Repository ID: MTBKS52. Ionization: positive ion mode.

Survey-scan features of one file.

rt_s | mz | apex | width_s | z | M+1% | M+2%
759 | 157.079 | 1.9e1 | 22 | - | - | -
760 | 143.958 | 4.7e1 | 3 | - | - | -
761 | 512.408 | 4.8e1 | 13 | - | - | -
761 | 468.378 | 4.3e1 | 7 | - | - | -
761 | 139.986 | 6.6e1 | 6 | - | - | -
762 | 556.439 | 1.9e1 | 6 | - | - | -
762 | 571.452 | 1.4e1 | 4 | - | - | -
763 | 113.961 | 3.4e1 | 28 | - | - | -
764 | 100.008 | 1.6e1 | 5 | - | - | -
764 | 141.955 | 4.8e1 | 4 | - | - | -
764 | 158.957 | 3.8e1 | 9 | - | - | -
764 | 424.357 | 2.7e1 | 4 | - | - | -
764 | 145.950 | 1.8e1 | 4 | - | - | -
765 | 561.382 | 2.1e1 | 4 | - | - | -
765 | 139.984 | 6.2e1 | 7 | - | - | -
765 | 468.379 | 3.3e1 | 7 | - | - | -
766 | 517.362 | 4.1e1 | 6 | - | - | -
767 | 112.512 | 2.3e1 | 16 | - | - | -
767 | 408.332 | 1.8e1 | 3 | - | - | -
767 | 145.945 | 1.5e1 | 3 | - | - | -
768 | 407.333 | 3.7e1 | 8 | - | - | -
769 | 491.263 | 3.4e1 | 7 | - | - | -
769 | 223.980 | 1.6e1 | 3 | - | - | -
770 | 184.984 | 4.0e1 | 5 | - | - | -
770 | 186.965 | 3.4e1 | 4 | - | - | -
771 | 113.012 | 3.4e1 | 15 | - | - | -
771 | 338.268 | 4.6e1 | 10 | - | - | -
771 | 101.070 | 1.7e1 | 3 | - | - | -
772 | 509.277 | 7.1e1 | 13 | - | - | -
772 | 565.196 | 2.5e1 | 6 | - | - | -
772 | 386.294 | 2.7e1 | 4 | - | - | -
772 | 241.884 | 2.4e1 | 7 | - | - | -
772 | 562.177 | 1.4e1 | 6 | - | - | -
773 | 473.333 | 7.0e1 | 7 | - | - | -
773 | 141.952 | 2.4e1 | 4 | - | - | -
774 | 143.957 | 5.0e1 | 20 | - | - | -
774 | 491.273 | 3.4e1 | 3 | - | - | -
775 | 110.014 | 3.2e1 | 12 | - | - | -
775 | 517.358 | 2.1e1 | 2 | - | - | -
775 | 386.287 | 3.0e1 | 4 | - | - | -
776 | 243.878 | 2.3e1 | 4 | - | - | -
776 | 394.345 | 1.7e1 | 6 | - | - | -
776 | 140.992 | 3.7e1 | 33 | - | - | -
776 | 165.982 | 2.0e1 | 7 | - | - | -
777 | 531.255 | 6.9e1 | 8 | - | - | -
777 | 115.963 | 3.2e1 | 24 | - | - | -
777 | 145.953 | 2.2e1 | 7 | - | - | -
778 | 111.514 | 3.2e1 | 7 | - | - | -
778 | 563.189 | 1.4e1 | 7 | - | - | -
780 | 532.399 | 1.4e1 | 7 | - | - | -
780 | 241.879 | 2.8e1 | 9 | - | - | -
780 | 895.477 | 2.7e1 | 4 | - | - | -
780 | 165.986 | 2.3e1 | 2 | - | - | -
781 | 112.515 | 2.9e1 | 25 | - | - | -
782 | 340.344 | 2.2e1 | 6 | - | - | -
782 | 144.978 | 1.5e1 | 7 | - | - | -
782 | 101.070 | 1.4e1 | 5 | - | - | -
783 | 341.259 | 7.5e1 | 9 | - | - | -
783 | 154.962 | 2.1e1 | 3 | - | - | -
783 | 142.985 | 1.4e1 | 4 | - | - | -
783 | 243.881 | 2.8e1 | 5 | - | - | -
785 | 140.988 | 3.6e1 | 4 | - | - | -
785 | 711.448 | 2.2e1 | 8 | - | - | -
785 | 896.485 | 2.2e1 | 10 | - | - | -
786 | 465.206 | 2.4e1 | 5 | - | - | -
786 | 531.384 | 5.0e1 | 13 | - | - | -
786 | 418.227 | 1.4e1 | 4 | - | - | -
787 | 385.280 | 4.4e1 | 3 | - | - | -
787 | 895.476 | 3.8e1 | 6 | - | - | -
787 | 110.015 | 3.0e1 | 42 | - | - | -
787 | 113.961 | 2.9e1 | 13 | - | - | -
788 | 341.263 | 4.7e1 | 5 | - | - | -
789 | 457.218 | 8.4e1 | 4 | 1 | 27 | -
789 | 595.364 | 1.7e1 | 4 | - | - | -
789 | 154.966 | 1.7e1 | 4 | - | - | -
789 | 101.006 | 1.5e1 | 5 | - | - | -
789 | 342.256 | 1.4e1 | 5 | - | - | -
790 | 338.274 | 5.7e1 | 9 | - | - | -
790 | 263.232 | 3.5e1 | 11 | - | - | -
790 | 385.286 | 3.2e1 | 7 | - | - | -
790 | 113.013 | 3.1e1 | 19 | - | - | -
790 | 117.955 | 1.5e1 | 5 | - | - | -
791 | 435.237 | 4.8e1 | 6 | - | - | -
791 | 491.159 | 4.6e1 | 5 | - | - | -
791 | 575.399 | 2.9e1 | 14 | - | - | -
791 | 158.958 | 3.0e1 | 4 | - | - | -
792 | 113.965 | 2.6e1 | 5 | - | - | -
792 | 458.218 | 2.5e1 | 5 | - | - | -
793 | 186.975 | 3.2e1 | 7 | - | - | -
794 | 491.153 | 5.1e1 | 5 | - | - | -
794 | 158.962 | 2.6e1 | 6 | - | - | -
794 | 115.963 | 2.9e1 | 12 | - | - | -
795 | 143.955 | 5.4e1 | 9 | - | - | -
795 | 142.988 | 1.7e1 | 5 | - | - | -
795 | 869.466 | 1.5e1 | 9 | - | - | -
795 | 458.225 | 2.6e1 | 3 | - | - | -
796 | 157.077 | 1.8e1 | 2 | - | - | -
796 | 491.163 | 4.0e1 | 6 | - | - | -
796 | 186.970 | 3.8e1 | 5 | - | - | -
796 | 243.879 | 2.3e1 | 6 | - | - | -
796 | 489.152 | 2.1e1 | 4 | - | - | -
796 | 154.966 | 1.7e1 | 6 | - | - | -
797 | 165.988 | 2.3e1 | 3 | - | - | -
798 | 493.156 | 2.6e1 | 6 | - | - | -
798 | 143.959 | 4.8e1 | 11 | - | - | -
799 | 140.995 | 3.5e1 | 8 | - | - | -
800 | 157.079 | 2.3e1 | 12 | - | - | -
800 | 532.369 | 1.7e1 | 5 | - | - | -
800 | 182.959 | 3.9e1 | 17 | - | - | -
801 | 341.260 | 1.6e1 | 7 | - | - | -
801 | 340.350 | 5.1e1 | 14 | - | - | -
801 | 145.956 | 1.9e1 | 4 | - | - | -
801 | 304.975 | 1.6e1 | 3 | - | - | -
802 | 143.955 | 4.7e1 | 9 | - | - | -
802 | 145.950 | 2.6e1 | 13 | - | - | -
802 | 140.950 | 1.8e1 | 5 | - | - | -
802 | 101.504 | 1.5e1 | 6 | - | - | -
803 | 457.224 | 5.4e1 | 3 | - | - | -
803 | 223.984 | 2.8e1 | 6 | - | - | -
803 | 542.184 | 2.7e1 | 7 | - | - | -
803 | 491.264 | 2.2e1 | 5 | - | - | -
803 | 241.882 | 1.7e1 | 6 | - | - | -
803 | 487.352 | 4.7e1 | 11 | - | - | -
804 | 537.177 | 3.7e1 | 5 | - | - | -
804 | 536.169 | 2.6e1 | 6 | - | - | -
804 | 540.186 | 3.2e1 | 5 | - | - | -
804 | 917.494 | 2.9e1 | 6 | - | - | -
804 | 113.960 | 2.5e1 | 12 | - | - | -
805 | 115.959 | 2.3e1 | 6 | - | - | -
805 | 302.971 | 6.1e1 | 14 | - | - | -
805 | 487.347 | 4.4e1 | 3 | - | - | -
805 | 443.319 | 3.2e1 | 6 | - | - | -
805 | 507.255 | 2.3e1 | 5 | - | - | -
806 | 987.488 | 3.2e1 | 2 | - | - | -
806 | 473.260 | 2.3e1 | 6 | - | - | -
806 | 243.880 | 1.9e1 | 2 | - | - | -
806 | 506.239 | 7.3e1 | 3 | - | - | -
806 | 304.970 | 2.7e1 | 3 | - | - | -
806 | 579.184 | 1.8e1 | 10 | - | - | -
807 | 965.518 | 6.1e1 | 5 | 1 | 58 | -
807 | 531.374 | 3.2e1 | 2 | - | - | -
807 | 223.985 | 2.5e1 | 11 | - | - | -
807 | 165.985 | 1.7e1 | 4 | - | - | -
807 | 541.175 | 5.6e1 | 4 | - | - | -
808 | 270.090 | 6.8e1 | 21 | - | - | -
808 | 537.182 | 4.8e1 | 12 | - | - | -
808 | 138.972 | 1.6e1 | 4 | - | - | -
808 | 290.605 | 3.7e1 | 4 | - | - | -
808 | 271.089 | 3.1e1 | 6 | - | - | -
808 | 300.968 | 2.1e1 | 6 | - | - | -
809 | 540.176 | 4.9e1 | 14 | - | - | -
809 | 578.178 | 3.7e1 | 4 | - | - | -
809 | 639.119 | 1.8e1 | 8 | - | - | -
809 | 571.452 | 1.5e1 | 5 | - | - | -
810 | 184.980 | 5.2e1 | 29 | - | - | -
810 | 448.248 | 4.4e1 | 3 | - | - | -
810 | 506.246 | 8.2e1 | 14 | - | - | -
810 | 1021.442 | 1.8e1 | 6 | - | - | -
811 | 337.273 | 6.7e1 | 15 | - | - | -
811 | 443.323 | 4.6e1 | 13 | - | - | -
811 | 511.212 | 1.9e1 | 11 | - | - | -
811 | 487.355 | 3.8e1 | 6 | - | - | -
811 | 457.225 | 3.2e1 | 4 | - | - | -
811 | 100.009 | 2.2e1 | 3 | - | - | -
812 | 987.491 | 2.9e1 | 7 | - | - | -
812 | 137.964 | 1.4e1 | 5 | - | - | -
812 | 541.175 | 5.5e1 | 10 | - | - | -
812 | 340.355 | 2.4e1 | 6 | - | - | -
812 | 339.283 | 1.6e1 | 5 | - | - | -
813 | 142.986 | 1.7e1 | 7 | - | - | -
813 | 144.974 | 1.6e1 | 3 | - | - | -
814 | 448.242 | 3.8e1 | 6 | - | - | -
814 | 536.173 | 3.4e1 | 5 | - | - | -
815 | 538.186 | 1.4e1 | 3 | - | - | -
815 | 527.223 | 3.3e1 | 13 | - | - | -
816 | 100.011 | 1.7e1 | 4 | - | - | -
816 | 290.605 | 3.1e1 | 6 | - | - | -
817 | 466.255 | 5.1e1 | 7 | - | - | -
818 | 302.970 | 5.8e1 | 5 | - | - | -
819 | 417.232 | 4.4e1 | 26 | - | - | -
819 | 304.968 | 2.5e1 | 10 | - | - | -
819 | 223.986 | 2.4e1 | 5 | - | - | -
819 | 313.250 | 2.3e1 | 2 | - | - | -
819 | 113.961 | 2.2e1 | 8 | - | - | -
819 | 157.079 | 2.1e1 | 8 | - | - | -
819 | 263.233 | 2.0e1 | 4 | - | - | -
819 | 418.243 | 1.7e1 | 4 | - | - | -
819 | 101.072 | 2.2e1 | 12 | - | - | -
820 | 110.017 | 2.2e1 | 6 | - | - | -
820 | 271.084 | 2.1e1 | 4 | - | - | -
820 | 165.985 | 2.0e1 | 5 | - | - | -
820 | 535.283 | 1.7e1 | 5 | - | - | -
820 | 457.222 | 3.4e1 | 10 | - | - | -
820 | 158.962 | 2.9e1 | 9 | - | - | -
820 | 571.467 | 2.6e1 | 8 | - | - | -
821 | 140.989 | 3.9e1 | 3 | - | - | -
821 | 487.357 | 2.4e1 | 3 | - | - | -
822 | 112.514 | 3.7e1 | 51 | - | - | -
823 | 541.187 | 2.2e1 | 3 | - | - | -
823 | 100.011 | 1.6e1 | 10 | - | - | -
823 | 245.879 | 2.0e1 | 3 | - | - | -
824 | 113.012 | 3.1e1 | 22 | - | - | -
824 | 101.075 | 1.5e1 | 5 | - | - | -
825 | 184.979 | 5.3e1 | 6 | - | - | -
825 | 491.163 | 2.3e1 | 8 | - | - | -
825 | 336.319 | 5.6e1 | 9 | - | - | -
825 | 376.310 | 3.7e1 | 4 | - | - | -
825 | 115.959 | 2.5e1 | 5 | - | - | -
825 | 443.323 | 2.2e1 | 3 | - | - | -
826 | 165.984 | 1.6e1 | 6 | - | - | -
827 | 143.957 | 6.2e1 | 19 | - | - | -
827 | 223.983 | 3.5e1 | 4 | - | - | -
827 | 154.964 | 1.9e1 | 5 | - | - | -
827 | 158.956 | 2.6e1 | 3 | - | - | -
827 | 157.084 | 1.8e1 | 6 | - | - | -
828 | 457.232 | 3.3e1 | 8 | - | - | -
828 | 145.949 | 2.7e1 | 4 | - | - | -
828 | 241.881 | 2.2e1 | 13 | - | - | -
828 | 524.364 | 4.4e1 | 4 | - | - | -
830 | 280.253 | 3.5e1 | 6 | - | - | -
830 | 110.017 | 2.3e1 | 5 | - | - | -
830 | 110.014 | 2.3e1 | 6 | - | - | -
831 | 113.959 | 2.0e1 | 8 | - | - | -
831 | 526.419 | 1.5e1 | 5 | - | - | -
831 | 571.457 | 2.6e1 | 4 | - | - | -
831 | 435.243 | 1.4e1 | 4 | - | - | -
832 | 143.955 | 5.9e1 | 5 | - | - | -
832 | 545.374 | 1.9e1 | 8 | - | - | -
832 | 117.957 | 1.5e1 | 8 | - | - | -
832 | 443.323 | 2.7e1 | 4 | - | - | -
832 | 571.465 | 2.6e1 | 9 | - | - | -
832 | 839.504 | 1.6e1 | 9 | - | - | -
832 | 363.300 | 1.5e1 | 4 | - | - | -
833 | 429.308 | 5.2e1 | 6 | 1 | 31 | -
833 | 241.876 | 2.1e1 | 6 | - | - | -
833 | 245.882 | 1.9e1 | 5 | - | - | -
833 | 452.415 | 1.4e1 | 6 | - | - | -
833 | 182.961 | 4.6e1 | 7 | - | - | -
833 | 341.269 | 3.5e1 | 5 | - | - | -
833 | 311.253 | 2.2e1 | 4 | - | - | -
834 | 140.994 | 4.6e1 | 10 | - | - | -
834 | 142.990 | 2.3e1 | 5 | - | - | -
835 | 143.959 | 5.7e1 | 6 | - | - | -
835 | 355.273 | 1.6e1 | 6 | - | - | -
835 | 145.952 | 3.4e1 | 16 | - | - | -
835 | 101.503 | 1.8e1 | 4 | - | - | -
836 | 223.983 | 3.1e1 | 13 | - | - | -
836 | 101.068 | 2.2e1 | 11 | - | - | -
836 | 158.956 | 2.1e1 | 4 | - | - | -
836 | 417.237 | 3.1e1 | 8 | - | - | -
837 | 115.961 | 2.8e1 | 5 | - | - | -
838 | 184.982 | 8.3e1 | 30 | - | - | -
838 | 182.958 | 4.2e1 | 12 | - | - | -
839 | 186.978 | 2.9e1 | 4 | - | - | -
839 | 158.959 | 2.4e1 | 8 | - | - | -
840 | 113.963 | 1.8e1 | 11 | - | - | -
842 | 100.506 | 7.6e1 | 85 | - | - | -
842 | 243.878 | 4.2e1 | 9 | - | - | -
842 | 487.356 | 1.7e1 | 3 | - | - | -
843 | 165.985 | 1.9e1 | 9 | - | - | -
843 | 575.390 | 1.8e1 | 5 | - | - | -
843 | 138.970 | 1.5e1 | 8 | - | - | -
844 | 101.508 | 1.6e1 | 4 | - | - | -
845 | 485.098 | 3.3e1 | 4 | - | - | -
845 | 115.962 | 2.7e1 | 7 | - | - | -
845 | 111.518 | 4.6e1 | 4 | - | - | -
846 | 110.015 | 2.0e1 | 10 | - | - | -
847 | 141.981 | 3.4e1 | 5 | - | - | -
848 | 145.951 | 2.5e1 | 31 | - | - | -
848 | 538.520 | 1.8e1 | 4 | - | - | -
848 | 137.961 | 1.7e1 | 6 | - | - | -
848 | 374.296 | 5.8e1 | 3 | - | - | -
849 | 352.312 | 5.3e1 | 6 | - | - | -
849 | 526.506 | 1.5e1 | 5 | - | - | -
850 | 337.137 | 6.7e1 | 4 | - | - | -
850 | 332.136 | 2.1e1 | 3 | - | - | -
850 | 634.612 | 1.4e1 | 5 | - | - | -
851 | 140.990 | 4.1e1 | 10 | - | - | -
851 | 449.350 | 2.2e1 | 6 | - | - | -
851 | 101.502 | 1.8e1 | 5 | - | - | -
851 | 165.987 | 1.8e1 | 4 | - | - | -
851 | 534.496 | 1.4e1 | 9 | - | - | -
852 | 620.590 | 1.7e1 | 3 | - | - | -
852 | 575.407 | 1.9e1 | 4 | - | - | -
853 | 604.564 | 1.7e1 | 6 | - | - | -
853 | 113.962 | 1.6e1 | 9 | - | - | -
853 | 117.963 | 1.4e1 | 5 | - | - | -
854 | 548.505 | 1.7e1 | 5 | - | - | -
854 | 158.957 | 1.9e1 | 7 | - | - | -
854 | 480.436 | 1.7e1 | 6 | - | - | -
854 | 526.421 | 1.4e1 | 4 | - | - | -
855 | 223.985 | 4.1e1 | 4 | - | - | -
855 | 101.068 | 2.9e1 | 12 | - | - | -
855 | 630.575 | 1.4e1 | 7 | - | - | -
855 | 527.210 | 2.1e1 | 3 | - | - | -
855 | 518.463 | 1.7e1 | 8 | - | - | -
856 | 100.008 | 1.9e1 | 41 | - | - | -
856 | 454.432 | 1.8e1 | 7 | - | - | -
856 | 539.185 | 6.9e1 | 3 | - | - | -
856 | 270.085 | 4.1e1 | 5 | - | - | -
856 | 141.980 | 3.0e1 | 4 | - | - | -
857 | 184.981 | 6.3e1 | 15 | - | - | -
857 | 538.516 | 1.7e1 | 5 | - | - | -
857 | 536.508 | 1.5e1 | 8 | - | - | -
857 | 337.269 | 1.5e1 | 4 | - | - | -
857 | 506.240 | 5.6e1 | 6 | - | - | -
857 | 110.012 | 1.7e1 | 4 | - | - | -
857 | 449.357 | 1.7e1 | 5 | - | - | -
857 | 608.588 | 1.5e1 | 5 | - | - | -
859 | 633.396 | 5.8e1 | 5 | 1 | 32 | -
859 | 617.401 | 2.6e1 | 5 | - | - | -
859 | 507.243 | 1.9e1 | 4 | - | - | -
859 | 615.390 | 1.4e1 | 4 | - | - | -
859 | 143.959 | 6.2e1 | 4 | - | - | -
859 | 182.958 | 4.4e1 | 11 | - | - | -
859 | 487.350 | 3.5e1 | 13 | - | - | -
859 | 313.254 | 1.9e1 | 6 | - | - | -
860 | 466.254 | 7.7e1 | 10 | - | - | -
860 | 566.559 | 2.3e1 | 7 | - | - | -
861 | 541.184 | 4.1e1 | 4 | - | - | -
861 | 536.167 | 1.5e1 | 9 | - | - | -
862 | 270.088 | 6.9e1 | 7 | - | - | -
862 | 482.439 | 2.8e1 | 3 | - | - | -
862 | 468.445 | 1.7e1 | 7 | - | - | -
862 | 506.248 | 6.7e1 | 3 | - | - | -
862 | 562.526 | 1.9e1 | 7 | - | - | -
862 | 417.230 | 1.6e1 | 5 | - | - | -
862 | 464.411 | 1.4e1 | 11 | - | - | -
863 | 243.883 | 4.2e1 | 9 | - | - | -
863 | 594.580 | 2.3e1 | 7 | - | - | -
863 | 467.254 | 2.1e1 | 2 | - | - | -
863 | 312.249 | 1.9e1 | 4 | - | - | -
863 | 290.606 | 2.2e1 | 3 | - | - | -
863 | 554.549 | 1.5e1 | 5 | - | - | -
864 | 527.224 | 3.4e1 | 12 | - | - | -
864 | 452.398 | 2.3e1 | 5 | - | - | -
864 | 548.502 | 2.1e1 | 5 | - | - | -
864 | 490.419 | 1.8e1 | 10 | - | - | -
864 | 448.240 | 7.9e1 | 6 | - | - | -
864 | 443.326 | 4.0e1 | 8 | - | - | -
864 | 537.182 | 2.6e1 | 3 | - | - | -
864 | 110.015 | 1.7e1 | 4 | - | - | -
864 | 607.174 | 1.4e1 | 5 | - | - | -
865 | 184.983 | 7.0e1 | 3 | - | - | -
865 | 141.972 | 5.0e1 | 4 | - | - | -
865 | 578.183 | 1.9e1 | 4 | - | - | -
865 | 241.877 | 1.6e1 | 5 | - | - | -
865 | 542.175 | 1.4e1 | 6 | - | - | -
865 | 478.424 | 1.8e1 | 11 | - | - | -
866 | 540.174 | 3.5e1 | 3 | - | - | -
866 | 271.086 | 3.5e1 | 9 | - | - | -
866 | 483.261 | 3.1e1 | 4 | - | - | -
866 | 100.009 | 1.9e1 | 23 | - | - | -
866 | 449.346 | 1.6e1 | 6 | - | - | -
866 | 541.181 | 5.7e1 | 4 | - | - | -
866 | 520.481 | 2.2e1 | 5 | - | - | -
866 | 608.591 | 2.1e1 | 6 | - | - | -
866 | 564.545 | 1.9e1 | 6 | - | - | -
866 | 602.550 | 1.5e1 | 5 | - | - | -
867 | 184.980 | 6.1e1 | 5 | - | - | -
867 | 312.258 | 2.7e1 | 3 | - | - | -
867 | 482.448 | 2.3e1 | 3 | - | - | -
867 | 144.983 | 2.1e1 | 9 | - | - | -
867 | 512.514 | 1.4e1 | 4 | - | - | -
867 | 632.604 | 1.4e1 | 4 | - | - | -
867 | 302.971 | 2.2e1 | 3 | - | - | -
867 | 510.486 | 2.0e1 | 6 | - | - | -
867 | 143.065 | 1.6e1 | 6 | - | - | -
867 | 648.621 | 1.5e1 | 4 | - | - | -
868 | 223.989 | 2.4e1 | 4 | - | - | -
868 | 449.246 | 2.3e1 | 6 | - | - | -
868 | 606.579 | 2.0e1 | 5 | - | - | -
868 | 245.879 | 2.7e1 | 6 | - | - | -
868 | 452.408 | 2.1e1 | 5 | - | - | -
869 | 367.180 | 4.2e1 | 5 | - | - | -
869 | 158.957 | 1.7e1 | 6 | - | - | -
870 | 270.092 | 6.5e1 | 23 | - | - | -
870 | 765.444 | 1.6e1 | 4 | - | - | -
870 | 965.514 | 1.5e1 | 4 | - | - | -
870 | 115.963 | 3.2e1 | 12 | - | - | -
870 | 543.188 | 2.1e1 | 7 | - | - | -
870 | 592.566 | 2.1e1 | 7 | - | - | -
871 | 571.457 | 2.9e1 | 6 | - | - | -
871 | 564.532 | 2.8e1 | 7 | - | - | -
871 | 538.513 | 1.9e1 | 4 | - | - | -
871 | 578.183 | 1.8e1 | 6 | - | - | -
871 | 571.464 | 3.4e1 | 11 | - | - | -
871 | 480.436 | 2.4e1 | 3 | - | - | -
871 | 468.454 | 2.1e1 | 8 | - | - | -
872 | 141.982 | 4.6e1 | 6 | - | - | -
872 | 223.983 | 3.9e1 | 9 | - | - | -
872 | 604.555 | 3.1e1 | 4 | - | - | -
872 | 562.527 | 2.1e1 | 4 | - | - | -
872 | 648.638 | 2.0e1 | 4 | - | - | -
872 | 304.964 | 2.0e1 | 9 | - | - | -
872 | 449.254 | 4.5e1 | 4 | - | - | -
872 | 271.091 | 3.0e1 | 8 | - | - | -
872 | 510.491 | 2.2e1 | 5 | - | - | -
872 | 520.477 | 2.0e1 | 3 | - | - | -
872 | 529.239 | 1.9e1 | 5 | - | - | -
